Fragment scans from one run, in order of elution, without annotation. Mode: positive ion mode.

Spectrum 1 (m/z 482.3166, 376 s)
<peak_mz>99.980 164.121 244.087 283.261 284.267 309.158 402.304 402.358 482.317</peak_mz>
<ab>33 33 72 762 193 32 39 117 1000</ab>

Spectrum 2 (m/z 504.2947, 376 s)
<peak_mz>102.088 283.266 284.228 284.265 300.028 328.261 380.293 421.216 426.295 504.297</peak_mz>
<ab>96 983 76 400 48 65 40 99 96 1000</ab>

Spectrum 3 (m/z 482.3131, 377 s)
<peak_mz>244.087 271.070 283.202 283.262 284.268 285.882 482.312</peak_mz>
<ab>63 63 51 1000 161 54 819</ab>

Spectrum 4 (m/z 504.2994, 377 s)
<peak_mz>102.095 282.164 283.267 284.261 430.287 458.280 504.292</peak_mz>
<ab>161 153 85 246 113 90 1000</ab>

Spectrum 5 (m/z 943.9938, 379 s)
<peak_mz>365.005 571.896 677.975 732.120 736.721 864.905 904.159</peak_mz>
<ab>1000 867 667 667 445 511 578</ab>

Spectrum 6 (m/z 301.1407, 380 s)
<peak_mz>245.077 267.042 301.145</peak_mz>
<ab>91 102 1000</ab>

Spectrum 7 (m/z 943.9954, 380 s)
<peak_mz>198.974 383.260 439.012 646.953 649.923 721.123 871.038 943.985</peak_mz>
<ab>68 54 98 122 52 56 78 1000</ab>

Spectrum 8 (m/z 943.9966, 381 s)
<peak_mz>246.068 587.885 796.376 810.973 941.492 943.992</peak_mz>
<ab>93 109 114 109 68 1000</ab>

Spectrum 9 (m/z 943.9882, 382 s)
<peak_mz>96.924 123.042 406.838 518.814 522.936 537.087 580.565 654.331 732.293 943.992</peak_mz>
<ab>208 161 80 44 108 108 105 69 114 1000</ab>

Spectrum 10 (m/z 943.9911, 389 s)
<peak_mz>325.222 326.728 435.906 510.153 523.283 573.134 670.929 902.193 943.987</peak_mz>
<ab>83 34 75 114 65 104 81 130 1000</ab>

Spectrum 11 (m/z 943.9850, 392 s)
<peak_mz>112.048 283.083 380.814 449.189 530.966 591.583 639.029 837.112 912.038 926.704 943.994</peak_mz>
<ab>59 60 90 18 75 62 62 24 73 55 1000</ab>

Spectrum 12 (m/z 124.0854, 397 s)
<peak_mz>123.092 123.115 124.031 124.088</peak_mz>
<ab>80 102 173 1000</ab>

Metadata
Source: Staphylococcus aureus
Acquired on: maXis
Clinical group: atopic dermatitis
Extract: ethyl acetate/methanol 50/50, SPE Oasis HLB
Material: bacterial isolate extract
Project: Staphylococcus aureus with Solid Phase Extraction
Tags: metabolomics, LC-MS
